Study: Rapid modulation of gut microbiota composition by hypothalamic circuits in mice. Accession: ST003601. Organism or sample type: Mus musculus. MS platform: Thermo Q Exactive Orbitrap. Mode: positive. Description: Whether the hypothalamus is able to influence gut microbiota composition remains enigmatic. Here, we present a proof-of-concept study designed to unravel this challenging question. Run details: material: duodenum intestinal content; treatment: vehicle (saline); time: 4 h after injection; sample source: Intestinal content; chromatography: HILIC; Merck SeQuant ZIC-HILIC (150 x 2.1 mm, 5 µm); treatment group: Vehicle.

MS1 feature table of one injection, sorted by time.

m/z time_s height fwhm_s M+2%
231.1701 1310 3.4e4 22 -
95.0240 1310 3.3e4 337 -
144.9821 1320 1.0e6 13 -
90.0943 1320 3.4e4 51 -
441.3398 1320 3.2e4 87 -
121.0841 1323 3.4e4 45 -
115.0695 1326 1.4e6 42 -
114.0742 1326 4.8e4 67 -
114.0629 1329 2.3e5 22 -
155.9738 1336 4.0e4 378 -
141.1134 1339 4.4e5 54 -
114.0340 1339 7.4e4 54 -
223.9616 1339 3.8e4 221 -
144.9821 1342 1.2e6 38 -
174.1349 1342 1.3e5 19 -
85.0761 1345 6.9e4 16 -
79.9898 1355 5.3e5 77 -
224.0115 1355 1.5e5 122 -
110.0600 1355 9.9e4 83 -
250.9723 1355 4.3e4 141 -
212.1029 1358 3.6e4 87 -
151.0964 1361 1.6e5 657 -
209.9459 1364 1.6e5 170 -
83.0396 1364 1.0e5 13 -
141.9582 1364 8.4e4 273 -
138.9953 1364 7.8e4 90 -
215.9795 1364 5.1e4 42 -
89.0791 1364 5.1e4 558 -
197.0008 1368 4.9e5 347 -
190.1073 1368 4.0e4 427 -
182.9851 1371 1.5e6 382 -
144.9821 1371 1.3e6 45 -
130.1590 1371 8.7e5 35 -
141.1134 1371 4.9e5 51 -
180.9897 1371 9.1e4 240 -
114.0990 1371 8.8e4 96 -
201.9909 1371 8.1e4 160 -
81.0644 1371 3.8e4 141 -
154.9901 1374 7.0e4 375 -
226.9361 1374 5.2e4 93 -
115.0695 1384 1.5e6 39 -
104.0706 1384 1.3e6 77 -
114.0340 1384 7.4e4 96 -
292.2267 1384 3.5e4 35 -
174.9533 1384 3.4e4 141 -
121.0841 1384 3.4e4 26 -
114.0629 1387 2.4e5 58 -
114.0623 1393 2.3e5 109 -
142.9480 1393 9.9e4 176 -
158.9640 1393 6.7e4 282 -
199.1077 1393 3.4e4 225 -
192.0767 1393 3.3e4 48 -
286.6917 1397 3.2e4 26 -
90.9766 1400 1.2e5 575 -
142.9385 1409 3.8e4 80 -
105.0423 1413 1.8e6 16 -
83.0400 1413 1.3e5 35 -
75.0917 1416 4.2e4 35 -
254.6527 1416 3.5e4 45 -
79.9898 1426 5.8e5 77 -
104.1070 1426 3.5e5 99 -
228.0074 1426 8.0e4 58 -
81.0253 1426 4.1e4 80 -
183.0099 1426 3.7e4 103 -
61.0399 1429 3.7e5 343 -
141.9833 1429 8.5e4 77 -
215.9837 1429 5.1e4 71 -
211.9463 1429 4.3e4 64 -
188.9785 1429 3.5e4 26 -
144.9821 1432 1.3e6 58 -
130.1590 1432 8.8e5 71 -
184.9855 1432 6.6e5 42 33
141.1134 1432 4.8e5 39 -
199.0012 1432 2.8e5 48 -
201.9756 1432 1.7e5 64 -
81.0476 1432 7.9e4 13 -
203.9711 1432 6.0e4 74 -
116.0706 1435 1.5e6 58 -
88.0757 1435 9.1e5 13 -
76.0394 1435 8.9e5 71 -
226.0119 1435 2.3e5 61 -
139.9879 1435 2.3e5 67 -
181.0144 1435 1.2e5 64 -
200.9966 1435 1.0e5 45 -
243.0020 1435 7.9e4 109 -
238.0991 1435 6.0e4 645 -
182.0222 1435 3.6e4 48 -
244.9975 1435 3.3e4 90 -
137.0458 1448 1.4e6 83 -
110.0600 1448 1.0e5 67 -
110.0270 1448 3.5e4 83 -
88.0757 1451 8.5e5 16 -
141.1134 1451 4.6e5 19 -
104.0706 1454 8.1e5 26 -
195.9935 1454 4.1e4 280 -
118.0661 1458 5.0e4 138 -
72.0809 1464 3.6e5 29 -
88.0757 1467 8.8e5 26 -
194.1176 1467 2.0e5 978 -
110.0600 1467 1.0e5 32 -
